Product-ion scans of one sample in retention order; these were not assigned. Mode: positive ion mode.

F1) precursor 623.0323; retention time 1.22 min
* x 393.964 rel 18
* x 413.969 rel 12
* x 415.965 rel 13
* x 455.983 rel 16
* x 475.988 rel 17
* x 477.984 rel 36
* x 540.004 rel 80
* x 541.006 rel 10
* x 558.016 rel 29
* x 623.031 rel 100

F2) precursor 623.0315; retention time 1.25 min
* x 331.942 rel 14
* x 393.963 rel 23
* x 413.968 rel 15
* x 415.963 rel 13
* x 455.982 rel 18
* x 475.988 rel 21
* x 477.986 rel 35
* x 540.003 rel 98
* x 558.014 rel 34
* x 623.031 rel 100

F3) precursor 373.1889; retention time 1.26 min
* x 181.062 rel 5
* x 192.080 rel 8
* x 205.107 rel 5
* x 306.946 rel 5
* x 327.151 rel 5
* x 329.161 rel 6
* x 353.163 rel 9
* x 357.190 rel 6
* x 371.173 rel 33
* x 373.188 rel 100

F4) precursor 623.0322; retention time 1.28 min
* x 393.963 rel 20
* x 413.971 rel 12
* x 415.965 rel 10
* x 455.982 rel 18
* x 475.988 rel 20
* x 477.986 rel 33
* x 540.004 rel 89
* x 541.005 rel 10
* x 558.015 rel 29
* x 623.032 rel 100

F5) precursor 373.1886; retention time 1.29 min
* x 123.052 rel 7
* x 133.072 rel 6
* x 192.082 rel 15
* x 203.049 rel 7
* x 301.167 rel 7
* x 329.159 rel 18
* x 343.179 rel 7
* x 355.181 rel 8
* x 371.175 rel 31
* x 373.188 rel 100

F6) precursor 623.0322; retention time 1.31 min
* x 331.943 rel 11
* x 393.962 rel 20
* x 413.969 rel 14
* x 415.965 rel 11
* x 455.980 rel 16
* x 475.990 rel 20
* x 477.985 rel 34
* x 540.003 rel 95
* x 558.015 rel 27
* x 623.032 rel 100

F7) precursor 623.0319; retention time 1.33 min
* x 331.944 rel 11
* x 393.961 rel 16
* x 413.970 rel 15
* x 415.965 rel 12
* x 455.983 rel 17
* x 475.989 rel 19
* x 477.985 rel 33
* x 540.004 rel 85
* x 558.013 rel 28
* x 623.032 rel 100

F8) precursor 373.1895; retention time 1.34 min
* x 121.074 rel 4
* x 159.055 rel 5
* x 177.071 rel 6
* x 188.896 rel 4
* x 192.081 rel 9
* x 313.932 rel 8
* x 339.181 rel 4
* x 355.944 rel 5
* x 371.174 rel 22
* x 373.188 rel 100

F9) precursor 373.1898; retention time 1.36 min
* x 107.053 rel 7
* x 163.049 rel 6
* x 177.066 rel 9
* x 264.889 rel 7
* x 269.920 rel 7
* x 287.149 rel 6
* x 299.149 rel 6
* x 329.199 rel 6
* x 371.176 rel 25
* x 373.189 rel 100

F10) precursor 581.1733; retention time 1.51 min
* x 225.095 rel 69
* x 289.130 rel 25
* x 330.160 rel 27
* x 346.155 rel 26
* x 394.127 rel 62
* x 396.139 rel 24
* x 410.121 rel 100
* x 411.124 rel 30
* x 458.090 rel 40
* x 581.176 rel 26

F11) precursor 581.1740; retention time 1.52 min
* x 225.095 rel 73
* x 239.110 rel 34
* x 289.131 rel 24
* x 330.161 rel 36
* x 346.154 rel 27
* x 394.125 rel 54
* x 410.122 rel 100
* x 411.123 rel 32
* x 458.089 rel 32
* x 581.172 rel 24

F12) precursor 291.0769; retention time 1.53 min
* x 118.035 rel 29
* x 123.050 rel 100
* x 124.057 rel 82
* x 186.012 rel 38
* x 204.022 rel 100
* x 208.078 rel 54
* x 225.093 rel 36
* x 240.072 rel 60
* x 278.066 rel 29
* x 291.076 rel 70

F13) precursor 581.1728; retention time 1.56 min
* x 225.094 rel 64
* x 239.111 rel 38
* x 291.078 rel 28
* x 330.161 rel 31
* x 346.153 rel 30
* x 394.129 rel 31
* x 396.149 rel 25
* x 410.121 rel 100
* x 411.124 rel 39
* x 458.084 rel 33

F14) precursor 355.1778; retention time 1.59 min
* x 119.057 rel 9
* x 159.094 rel 12
* x 168.072 rel 9
* x 177.064 rel 9
* x 190.105 rel 9
* x 195.102 rel 9
* x 223.072 rel 14
* x 258.093 rel 10
* x 327.169 rel 9
* x 355.177 rel 100

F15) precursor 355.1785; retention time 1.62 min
* x 121.069 rel 21
* x 145.074 rel 25
* x 157.074 rel 28
* x 160.993 rel 25
* x 167.047 rel 16
* x 174.112 rel 15
* x 195.044 rel 18
* x 221.891 rel 15
* x 271.071 rel 17
* x 355.176 rel 100

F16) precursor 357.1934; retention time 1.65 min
* x 105.038 rel 3
* x 119.060 rel 4
* x 123.087 rel 4
* x 207.107 rel 6
* x 209.111 rel 4
* x 301.202 rel 3
* x 343.184 rel 5
* x 355.178 rel 15
* x 355.211 rel 7
* x 357.192 rel 100

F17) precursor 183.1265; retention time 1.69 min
* x 72.043 rel 100
* x 73.047 rel 10
* x 74.914 rel 5
* x 84.925 rel 11
* x 97.935 rel 17
* x 101.919 rel 4
* x 102.058 rel 4
* x 113.931 rel 10
* x 118.910 rel 5
* x 140.932 rel 9

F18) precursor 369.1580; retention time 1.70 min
* x 119.055 rel 20
* x 123.013 rel 28
* x 133.074 rel 34
* x 135.053 rel 20
* x 149.073 rel 25
* x 151.083 rel 19
* x 159.089 rel 22
* x 163.007 rel 18
* x 331.944 rel 19
* x 369.160 rel 100

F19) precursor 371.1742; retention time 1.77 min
* x 121.036 rel 15
* x 161.072 rel 17
* x 171.092 rel 16
* x 195.062 rel 15
* x 199.045 rel 22
* x 247.910 rel 14
* x 355.181 rel 29
* x 369.159 rel 72
* x 369.196 rel 14
* x 371.172 rel 100

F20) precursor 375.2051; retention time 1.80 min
* x 133.072 rel 2
* x 157.079 rel 2
* x 163.048 rel 4
* x 177.064 rel 7
* x 189.104 rel 2
* x 207.078 rel 3
* x 355.180 rel 2
* x 357.194 rel 2
* x 373.189 rel 18
* x 375.205 rel 100

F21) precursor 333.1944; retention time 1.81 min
* x 105.038 rel 87
* x 119.055 rel 65
* x 133.073 rel 53
* x 145.074 rel 76
* x 157.075 rel 99
* x 159.091 rel 61
* x 161.071 rel 59
* x 169.077 rel 76
* x 171.093 rel 100
* x 209.112 rel 67

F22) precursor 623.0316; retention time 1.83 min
* x 393.962 rel 16
* x 413.970 rel 9
* x 415.964 rel 9
* x 455.982 rel 16
* x 475.990 rel 19
* x 477.986 rel 30
* x 540.004 rel 75
* x 541.007 rel 9
* x 558.014 rel 29
* x 623.032 rel 100

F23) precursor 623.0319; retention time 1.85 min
* x 331.943 rel 11
* x 393.963 rel 16
* x 413.969 rel 11
* x 415.966 rel 11
* x 455.983 rel 18
* x 475.988 rel 18
* x 477.986 rel 29
* x 540.004 rel 84
* x 558.016 rel 26
* x 623.032 rel 100

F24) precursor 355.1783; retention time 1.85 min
* x 105.037 rel 22
* x 107.054 rel 19
* x 109.067 rel 24
* x 119.056 rel 32
* x 121.072 rel 33
* x 123.052 rel 25
* x 144.061 rel 34
* x 173.076 rel 18
* x 207.119 rel 19
* x 355.178 rel 100

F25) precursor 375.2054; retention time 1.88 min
* x 96.996 rel 3
* x 177.065 rel 10
* x 207.078 rel 6
* x 219.117 rel 3
* x 301.163 rel 29
* x 302.165 rel 7
* x 355.178 rel 3
* x 357.190 rel 10
* x 373.189 rel 39
* x 375.205 rel 100

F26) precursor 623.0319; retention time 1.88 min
* x 393.961 rel 17
* x 413.968 rel 10
* x 415.967 rel 12
* x 455.982 rel 16
* x 475.988 rel 18
* x 477.985 rel 30
* x 540.004 rel 80
* x 541.007 rel 9
* x 558.016 rel 24
* x 623.032 rel 100

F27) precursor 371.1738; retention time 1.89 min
* x 84.924 rel 10
* x 93.035 rel 7
* x 131.059 rel 7
* x 133.071 rel 7
* x 207.081 rel 9
* x 247.913 rel 9
* x 297.979 rel 9
* x 355.171 rel 14
* x 369.156 rel 8
* x 371.174 rel 100

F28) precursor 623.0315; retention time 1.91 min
* x 331.942 rel 10
* x 393.963 rel 20
* x 413.969 rel 14
* x 415.966 rel 13
* x 455.982 rel 16
* x 475.988 rel 19
* x 477.984 rel 34
* x 540.003 rel 80
* x 558.014 rel 26
* x 623.032 rel 100

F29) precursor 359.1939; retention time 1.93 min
* x 177.065 rel 100
* x 178.067 rel 10
* x 207.078 rel 13
* x 253.124 rel 2

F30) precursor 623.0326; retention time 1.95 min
* x 331.943 rel 13
* x 393.962 rel 17
* x 413.971 rel 13
* x 415.967 rel 12
* x 455.981 rel 15
* x 475.990 rel 20
* x 477.985 rel 34
* x 540.004 rel 84
* x 558.014 rel 25
* x 623.032 rel 100

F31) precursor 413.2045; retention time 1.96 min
* x 147.053 rel 2
* x 163.049 rel 2
* x 337.149 rel 4
* x 369.182 rel 5
* x 373.192 rel 17
* x 374.193 rel 4
* x 381.177 rel 8
* x 383.191 rel 4
* x 391.197 rel 9
* x 413.206 rel 100

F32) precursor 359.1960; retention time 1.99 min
* x 93.035 rel 4
* x 161.070 rel 4
* x 177.065 rel 100
* x 178.067 rel 7
* x 191.082 rel 3
* x 207.079 rel 4
* x 233.137 rel 3
* x 253.125 rel 5
* x 357.161 rel 8
* x 357.191 rel 13

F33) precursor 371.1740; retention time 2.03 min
* x 123.049 rel 14
* x 137.067 rel 8
* x 148.985 rel 10
* x 159.091 rel 8
* x 161.075 rel 10
* x 247.920 rel 10
* x 271.918 rel 9
* x 355.178 rel 22
* x 369.155 rel 11
* x 371.173 rel 100

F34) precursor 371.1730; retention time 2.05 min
* x 109.070 rel 7
* x 117.039 rel 9
* x 138.961 rel 8
* x 147.052 rel 8
* x 355.179 rel 16
* x 355.941 rel 8
* x 356.176 rel 7
* x 369.161 rel 12
* x 369.192 rel 11
* x 371.174 rel 100

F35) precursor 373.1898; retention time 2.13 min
* x 123.051 rel 6
* x 131.057 rel 6
* x 143.062 rel 7
* x 147.089 rel 6
* x 327.182 rel 11
* x 331.938 rel 6
* x 355.177 rel 10
* x 357.193 rel 7
* x 371.172 rel 35
* x 373.190 rel 100

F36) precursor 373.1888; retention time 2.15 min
* x 145.078 rel 5
* x 195.097 rel 7
* x 231.115 rel 4
* x 247.916 rel 8
* x 315.144 rel 4
* x 327.176 rel 5
* x 355.182 rel 10
* x 357.196 rel 11
* x 371.173 rel 24
* x 373.189 rel 100

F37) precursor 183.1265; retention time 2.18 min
* x 72.043 rel 100
* x 73.046 rel 8
* x 84.924 rel 9
* x 97.935 rel 21
* x 102.061 rel 6
* x 113.931 rel 21
* x 131.947 rel 11
* x 140.932 rel 10
* x 158.945 rel 9
* x 176.956 rel 7

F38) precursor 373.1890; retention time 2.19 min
* x 95.051 rel 5
* x 123.087 rel 4
* x 135.088 rel 4
* x 163.087 rel 5
* x 233.130 rel 7
* x 247.917 rel 4
* x 327.183 rel 10
* x 355.176 rel 7
* x 371.173 rel 19
* x 373.190 rel 100

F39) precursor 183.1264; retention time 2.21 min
* x 72.043 rel 100
* x 73.045 rel 5
* x 84.924 rel 19
* x 97.937 rel 12
* x 113.933 rel 14
* x 131.947 rel 4
* x 140.932 rel 4
* x 158.944 rel 5
* x 174.964 rel 4
* x 176.957 rel 7

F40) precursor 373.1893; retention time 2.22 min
* x 176.055 rel 5
* x 185.103 rel 5
* x 247.913 rel 8
* x 271.926 rel 5
* x 327.146 rel 8
* x 355.180 rel 7
* x 355.943 rel 6
* x 357.195 rel 8
* x 371.183 rel 12
* x 373.189 rel 100

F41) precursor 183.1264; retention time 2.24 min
* x 72.043 rel 100
* x 97.934 rel 5
* x 99.915 rel 6
* x 100.900 rel 7
* x 107.052 rel 5
* x 113.932 rel 20
* x 122.917 rel 5
* x 131.946 rel 11
* x 140.926 rel 8
* x 176.960 rel 11

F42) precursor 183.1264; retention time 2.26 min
* x 72.043 rel 100
* x 73.049 rel 5
* x 84.922 rel 5
* x 88.897 rel 5
* x 90.914 rel 6
* x 97.934 rel 16
* x 112.923 rel 7
* x 113.933 rel 18
* x 114.936 rel 5
* x 176.961 rel 7

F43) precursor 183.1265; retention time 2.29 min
* x 72.042 rel 100
* x 84.923 rel 7
* x 97.936 rel 22
* x 98.954 rel 10
* x 113.934 rel 18
* x 118.911 rel 6
* x 139.044 rel 6
* x 140.927 rel 6
* x 158.946 rel 5
* x 176.957 rel 16

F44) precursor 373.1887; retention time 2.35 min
* x 100.937 rel 4
* x 171.095 rel 5
* x 189.066 rel 6
* x 269.919 rel 4
* x 271.917 rel 4
* x 301.167 rel 4
* x 355.170 rel 6
* x 357.192 rel 4
* x 371.172 rel 18
* x 373.189 rel 100

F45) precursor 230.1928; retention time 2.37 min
* x 100.898 rel 9
* x 105.038 rel 10
* x 118.056 rel 100
* x 119.057 rel 16
* x 132.900 rel 9
* x 142.053 rel 10
* x 153.044 rel 10
* x 164.994 rel 7
* x 189.082 rel 12
* x 230.191 rel 9

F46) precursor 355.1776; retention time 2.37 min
* x 147.055 rel 6
* x 153.063 rel 9
* x 155.079 rel 6
* x 177.067 rel 29
* x 178.907 rel 6
* x 187.009 rel 6
* x 194.059 rel 6
* x 197.107 rel 5
* x 353.165 rel 8
* x 355.177 rel 100

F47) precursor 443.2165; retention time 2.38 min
* x 177.065 rel 36
* x 207.077 rel 16
* x 261.094 rel 7
* x 320.841 rel 7
* x 373.153 rel 7
* x 381.176 rel 41
* x 382.177 rel 10
* x 384.220 rel 6
* x 413.205 rel 28
* x 443.217 rel 100

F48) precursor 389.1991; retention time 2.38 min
* x 177.064 rel 100
* x 178.067 rel 5
* x 203.047 rel 6
* x 207.078 rel 15
* x 233.133 rel 6
* x 275.111 rel 22
* x 339.183 rel 8
* x 373.187 rel 6
* x 387.174 rel 8
* x 387.206 rel 10

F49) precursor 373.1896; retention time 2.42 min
* x 149.031 rel 10
* x 163.049 rel 5
* x 243.083 rel 4
* x 257.098 rel 5
* x 327.145 rel 100
* x 328.147 rel 18
* x 341.161 rel 69
* x 342.162 rel 5
* x 371.172 rel 10
* x 373.187 rel 42

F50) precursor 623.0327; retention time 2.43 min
* x 331.941 rel 10
* x 393.963 rel 15
* x 413.971 rel 10
* x 415.966 rel 12
* x 455.983 rel 15
* x 475.987 rel 15
* x 477.984 rel 33
* x 540.003 rel 81
* x 558.016 rel 25
* x 623.032 rel 100

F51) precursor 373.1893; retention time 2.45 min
* x 149.032 rel 8
* x 163.048 rel 6
* x 243.082 rel 6
* x 257.099 rel 7
* x 327.145 rel 100
* x 328.147 rel 16
* x 341.162 rel 80
* x 342.163 rel 12
* x 371.175 rel 9
* x 373.189 rel 43

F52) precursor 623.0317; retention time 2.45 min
* x 331.943 rel 9
* x 393.963 rel 16
* x 413.971 rel 11
* x 415.966 rel 13
* x 455.980 rel 16
* x 475.989 rel 20
* x 477.985 rel 31
* x 540.004 rel 86
* x 558.016 rel 24
* x 623.032 rel 100

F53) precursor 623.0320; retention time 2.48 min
* x 331.943 rel 11
* x 393.962 rel 20
* x 413.968 rel 13
* x 455.982 rel 17
* x 475.990 rel 20
* x 477.986 rel 34
* x 540.004 rel 85
* x 541.007 rel 12
* x 558.015 rel 28
* x 623.032 rel 100

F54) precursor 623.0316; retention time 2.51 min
* x 393.962 rel 14
* x 413.971 rel 10
* x 415.963 rel 8
* x 455.983 rel 13
* x 475.990 rel 16
* x 477.984 rel 30
* x 540.003 rel 79
* x 541.004 rel 8
* x 558.016 rel 26
* x 623.032 rel 100

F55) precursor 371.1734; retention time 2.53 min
* x 187.050 rel 3
* x 233.095 rel 3
* x 245.096 rel 4
* x 325.129 rel 100
* x 326.132 rel 15
* x 339.146 rel 9
* x 340.148 rel 3
* x 353.164 rel 4
* x 355.180 rel 4
* x 371.175 rel 9

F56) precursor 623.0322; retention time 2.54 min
* x 331.942 rel 9
* x 393.962 rel 17
* x 413.971 rel 10
* x 415.965 rel 9
* x 455.981 rel 16
* x 475.988 rel 19
* x 477.985 rel 29
* x 540.003 rel 83
* x 558.014 rel 26
* x 623.032 rel 100

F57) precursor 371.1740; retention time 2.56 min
* x 189.066 rel 8
* x 282.121 rel 12
* x 300.136 rel 28
* x 318.147 rel 22
* x 325.130 rel 100
* x 326.134 rel 18
* x 339.144 rel 20
* x 355.180 rel 8
* x 369.167 rel 9
* x 371.171 rel 32

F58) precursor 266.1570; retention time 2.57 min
* x 84.924 rel 10
* x 95.053 rel 6
* x 117.038 rel 5
* x 119.055 rel 6
* x 133.072 rel 11
* x 143.056 rel 5
* x 203.123 rel 29
* x 219.155 rel 100
* x 220.157 rel 15
* x 266.157 rel 50

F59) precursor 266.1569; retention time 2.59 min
* x 102.938 rel 4
* x 140.887 rel 4
* x 147.090 rel 4
* x 182.086 rel 4
* x 183.091 rel 4
* x 203.122 rel 24
* x 219.156 rel 100
* x 220.158 rel 23
* x 239.161 rel 4
* x 266.156 rel 40

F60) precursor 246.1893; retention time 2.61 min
* x 72.042 rel 3
* x 81.034 rel 3
* x 95.052 rel 3
* x 97.031 rel 3
* x 116.040 rel 16
* x 117.047 rel 16
* x 134.053 rel 100
* x 135.055 rel 5
* x 163.123 rel 4
* x 180.152 rel 5

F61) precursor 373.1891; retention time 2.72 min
* x 175.051 rel 4
* x 313.131 rel 4
* x 325.129 rel 13
* x 326.134 rel 4
* x 327.143 rel 9
* x 341.159 rel 6
* x 355.175 rel 9
* x 357.199 rel 5
* x 371.173 rel 12
* x 373.189 rel 100

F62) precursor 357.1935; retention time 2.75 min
* x 90.943 rel 5
* x 119.053 rel 6
* x 165.065 rel 10
* x 173.110 rel 5
* x 175.088 rel 6
* x 183.059 rel 5
* x 205.032 rel 6
* x 355.177 rel 26
* x 355.216 rel 5
* x 357.193 rel 100

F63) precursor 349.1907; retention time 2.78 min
* x 107.054 rel 57
* x 131.057 rel 70
* x 145.073 rel 61
* x 147.090 rel 62
* x 157.075 rel 100
* x 159.090 rel 65
* x 171.093 rel 57
* x 175.088 rel 55
* x 195.094 rel 56
* x 209.112 rel 76

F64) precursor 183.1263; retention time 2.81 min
* x 72.043 rel 100
* x 84.925 rel 11
* x 97.935 rel 15
* x 118.912 rel 11
* x 133.074 rel 6
* x 140.930 rel 7
* x 141.040 rel 8
* x 153.043 rel 6
* x 165.044 rel 6
* x 176.957 rel 8

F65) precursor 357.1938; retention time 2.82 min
* x 93.037 rel 4
* x 102.059 rel 4
* x 119.055 rel 4
* x 121.035 rel 5
* x 123.089 rel 4
* x 131.062 rel 5
* x 145.024 rel 6
* x 159.091 rel 6
* x 355.176 rel 24
* x 357.193 rel 100

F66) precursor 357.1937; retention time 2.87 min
* x 81.033 rel 4
* x 119.059 rel 3
* x 135.042 rel 4
* x 145.074 rel 4
* x 159.050 rel 3
* x 163.047 rel 4
* x 175.004 rel 4
* x 342.206 rel 4
* x 355.178 rel 28
* x 357.193 rel 100

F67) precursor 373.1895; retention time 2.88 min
* x 163.050 rel 1
* x 311.182 rel 3
* x 312.187 rel 1
* x 329.197 rel 1
* x 339.145 rel 1
* x 355.178 rel 31
* x 356.179 rel 5
* x 357.187 rel 2
* x 371.175 rel 2
* x 373.189 rel 100

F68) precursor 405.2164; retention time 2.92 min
* x 119.054 rel 7
* x 171.088 rel 8
* x 285.131 rel 100
* x 286.136 rel 18
* x 287.139 rel 7
* x 313.164 rel 11
* x 371.180 rel 9
* x 373.187 rel 23
* x 403.202 rel 26
* x 405.219 rel 24

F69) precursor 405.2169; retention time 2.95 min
* x 105.037 rel 7
* x 271.150 rel 15
* x 285.133 rel 100
* x 286.137 rel 12
* x 313.165 rel 8
* x 357.159 rel 10
* x 373.189 rel 14
* x 385.185 rel 9
* x 403.201 rel 50
* x 405.214 rel 45

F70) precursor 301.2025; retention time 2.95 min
* x 93.037 rel 52
* x 95.015 rel 100
* x 107.054 rel 56
* x 109.033 rel 56
* x 119.054 rel 66
* x 121.071 rel 90
* x 131.058 rel 67
* x 133.072 rel 62
* x 145.075 rel 56
* x 157.075 rel 55

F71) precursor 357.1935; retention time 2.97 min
* x 95.050 rel 3
* x 121.070 rel 4
* x 131.056 rel 3
* x 133.072 rel 4
* x 155.057 rel 3
* x 197.108 rel 4
* x 202.086 rel 3
* x 341.199 rel 5
* x 355.174 rel 6
* x 357.193 rel 100

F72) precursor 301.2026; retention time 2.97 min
* x 93.036 rel 100
* x 95.015 rel 91
* x 105.038 rel 60
* x 107.053 rel 85
* x 119.055 rel 69
* x 121.071 rel 88
* x 133.072 rel 64
* x 145.075 rel 59
* x 147.090 rel 54
* x 157.077 rel 63

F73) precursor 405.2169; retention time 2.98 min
* x 285.132 rel 100
* x 286.135 rel 18
* x 313.164 rel 13
* x 327.181 rel 8
* x 357.160 rel 8
* x 373.192 rel 19
* x 385.192 rel 16
* x 386.195 rel 7
* x 403.200 rel 45
* x 405.216 rel 70

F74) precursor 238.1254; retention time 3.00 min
* x 108.047 rel 5
* x 109.032 rel 11
* x 119.055 rel 6
* x 121.059 rel 6
* x 136.084 rel 23
* x 137.069 rel 7
* x 148.049 rel 13
* x 178.099 rel 100
* x 179.101 rel 13
* x 238.125 rel 7

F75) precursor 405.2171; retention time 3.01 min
* x 133.072 rel 8
* x 271.156 rel 8
* x 285.131 rel 100
* x 286.136 rel 9
* x 313.165 rel 10
* x 347.170 rel 8
* x 373.188 rel 21
* x 403.197 rel 13
* x 403.262 rel 8
* x 405.216 rel 33

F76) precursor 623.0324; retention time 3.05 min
* x 331.942 rel 11
* x 393.963 rel 18
* x 413.970 rel 13
* x 415.964 rel 14
* x 455.983 rel 20
* x 475.990 rel 19
* x 477.985 rel 39
* x 540.004 rel 90
* x 558.016 rel 30
* x 623.032 rel 100

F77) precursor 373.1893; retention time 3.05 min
* x 173.035 rel 5
* x 231.119 rel 8
* x 279.168 rel 5
* x 327.146 rel 8
* x 327.178 rel 7
* x 329.201 rel 8
* x 355.175 rel 15
* x 357.194 rel 19
* x 371.175 rel 36
* x 373.189 rel 100

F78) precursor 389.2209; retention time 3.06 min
* x 145.076 rel 2
* x 147.053 rel 2
* x 157.067 rel 2
* x 159.093 rel 3
* x 177.067 rel 2
* x 195.045 rel 2
* x 205.108 rel 3
* x 359.204 rel 3
* x 387.206 rel 13
* x 389.223 rel 100

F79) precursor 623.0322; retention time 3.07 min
* x 331.942 rel 11
* x 393.962 rel 20
* x 413.970 rel 13
* x 415.965 rel 13
* x 455.981 rel 17
* x 475.989 rel 20
* x 477.986 rel 33
* x 540.004 rel 93
* x 558.015 rel 30
* x 623.031 rel 100

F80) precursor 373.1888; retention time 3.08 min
* x 191.084 rel 4
* x 243.121 rel 6
* x 271.113 rel 4
* x 325.167 rel 6
* x 329.195 rel 9
* x 339.181 rel 32
* x 355.178 rel 24
* x 357.194 rel 5
* x 371.174 rel 26
* x 373.189 rel 100

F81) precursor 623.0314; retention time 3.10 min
* x 331.943 rel 9
* x 393.963 rel 14
* x 413.969 rel 10
* x 415.964 rel 10
* x 455.982 rel 14
* x 475.989 rel 18
* x 477.986 rel 29
* x 540.003 rel 83
* x 558.015 rel 26
* x 623.032 rel 100

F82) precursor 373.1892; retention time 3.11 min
* x 121.036 rel 6
* x 145.073 rel 5
* x 325.165 rel 6
* x 327.145 rel 9
* x 329.196 rel 21
* x 355.179 rel 22
* x 356.179 rel 6
* x 371.173 rel 26
* x 371.210 rel 7
* x 373.190 rel 100

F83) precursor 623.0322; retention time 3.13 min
* x 393.963 rel 15
* x 413.971 rel 11
* x 415.966 rel 11
* x 455.983 rel 14
* x 475.989 rel 17
* x 477.985 rel 28
* x 540.003 rel 77
* x 541.006 rel 8
* x 558.013 rel 26
* x 623.032 rel 100

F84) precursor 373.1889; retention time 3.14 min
* x 105.037 rel 9
* x 119.054 rel 6
* x 131.056 rel 8
* x 177.067 rel 7
* x 284.136 rel 7
* x 329.197 rel 35
* x 355.179 rel 19
* x 357.193 rel 11
* x 371.175 rel 22
* x 373.190 rel 100

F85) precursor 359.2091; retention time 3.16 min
* x 91.019 rel 1
* x 93.035 rel 1
* x 119.054 rel 1
* x 145.075 rel 1
* x 157.077 rel 1
* x 299.148 rel 1
* x 313.199 rel 2
* x 339.184 rel 2
* x 357.193 rel 19
* x 359.210 rel 100

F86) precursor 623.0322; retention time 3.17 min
* x 393.964 rel 16
* x 413.969 rel 9
* x 415.965 rel 10
* x 455.981 rel 14
* x 475.990 rel 16
* x 477.985 rel 32
* x 540.004 rel 76
* x 541.009 rel 9
* x 558.016 rel 22
* x 623.032 rel 100

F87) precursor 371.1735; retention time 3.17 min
* x 157.079 rel 17
* x 219.081 rel 13
* x 284.139 rel 19
* x 329.196 rel 57
* x 339.143 rel 13
* x 353.165 rel 15
* x 355.180 rel 23
* x 369.156 rel 20
* x 369.194 rel 11
* x 371.172 rel 100

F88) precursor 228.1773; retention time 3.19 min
* x 67.015 rel 27
* x 79.017 rel 14
* x 81.034 rel 62
* x 93.037 rel 22
* x 95.051 rel 100
* x 97.068 rel 11
* x 105.037 rel 19
* x 109.069 rel 51
* x 119.056 rel 12
* x 133.074 rel 11

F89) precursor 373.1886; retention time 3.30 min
* x 159.091 rel 6
* x 229.139 rel 7
* x 301.165 rel 11
* x 329.198 rel 31
* x 330.202 rel 10
* x 330.270 rel 9
* x 357.194 rel 7
* x 371.172 rel 35
* x 371.231 rel 13
* x 373.189 rel 100

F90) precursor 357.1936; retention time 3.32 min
* x 107.054 rel 3
* x 133.073 rel 2
* x 145.076 rel 2
* x 177.067 rel 2
* x 191.082 rel 2
* x 301.164 rel 10
* x 327.180 rel 4
* x 341.196 rel 8
* x 355.175 rel 11
* x 357.193 rel 100

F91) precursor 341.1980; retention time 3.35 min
* x 81.033 rel 6
* x 107.054 rel 7
* x 121.069 rel 6
* x 133.074 rel 7
* x 145.071 rel 5
* x 148.987 rel 5
* x 158.903 rel 5
* x 181.079 rel 7
* x 339.178 rel 10
* x 341.199 rel 100

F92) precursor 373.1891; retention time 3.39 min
* x 131.057 rel 5
* x 159.094 rel 3
* x 199.093 rel 3
* x 203.083 rel 3
* x 219.080 rel 3
* x 329.179 rel 15
* x 330.190 rel 6
* x 371.172 rel 11
* x 371.230 rel 100
* x 373.189 rel 44

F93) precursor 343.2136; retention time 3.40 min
* x 81.033 rel 1
* x 105.037 rel 1
* x 131.058 rel 1
* x 325.207 rel 1
* x 341.198 rel 2
* x 343.213 rel 100

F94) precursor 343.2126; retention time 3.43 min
* x 81.034 rel 1
* x 119.056 rel 1
* x 133.072 rel 1
* x 145.080 rel 1
* x 159.090 rel 1
* x 169.080 rel 1
* x 171.093 rel 1
* x 341.161 rel 1
* x 341.200 rel 4
* x 343.213 rel 100

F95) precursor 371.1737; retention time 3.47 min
* x 145.074 rel 11
* x 147.088 rel 9
* x 211.052 rel 9
* x 229.102 rel 16
* x 263.192 rel 9
* x 299.157 rel 10
* x 327.150 rel 16
* x 329.182 rel 94
* x 355.174 rel 10
* x 371.174 rel 100

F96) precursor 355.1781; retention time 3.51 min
* x 84.924 rel 2
* x 93.036 rel 2
* x 133.074 rel 3
* x 143.059 rel 2
* x 145.073 rel 3
* x 157.076 rel 2
* x 161.072 rel 2
* x 311.149 rel 2
* x 353.163 rel 3
* x 355.177 rel 100

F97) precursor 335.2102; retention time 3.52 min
* x 93.035 rel 73
* x 105.038 rel 86
* x 107.053 rel 86
* x 119.055 rel 81
* x 131.056 rel 76
* x 133.073 rel 100
* x 135.052 rel 67
* x 145.074 rel 77
* x 157.075 rel 91
* x 161.071 rel 70

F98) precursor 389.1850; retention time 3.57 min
* x 201.068 rel 12
* x 261.094 rel 100
* x 262.094 rel 9
* x 313.165 rel 77
* x 314.169 rel 9
* x 355.178 rel 7
* x 357.156 rel 47
* x 387.170 rel 9
* x 387.204 rel 28
* x 389.186 rel 32

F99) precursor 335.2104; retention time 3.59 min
* x 105.037 rel 90
* x 107.053 rel 69
* x 119.055 rel 65
* x 121.071 rel 54
* x 133.073 rel 82
* x 143.058 rel 59
* x 145.074 rel 60
* x 149.069 rel 74
* x 157.075 rel 69
* x 161.072 rel 100

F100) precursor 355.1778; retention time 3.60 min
* x 119.056 rel 9
* x 121.069 rel 4
* x 133.034 rel 4
* x 133.071 rel 9
* x 143.056 rel 9
* x 149.066 rel 6
* x 225.105 rel 5
* x 243.124 rel 5
* x 311.149 rel 4
* x 355.178 rel 100

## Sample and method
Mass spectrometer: maXis
Run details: method: C18 reverse phase, ESI positive, maXis; run type: blank
Project: Sarcophyton coral samples from Palau
Accession: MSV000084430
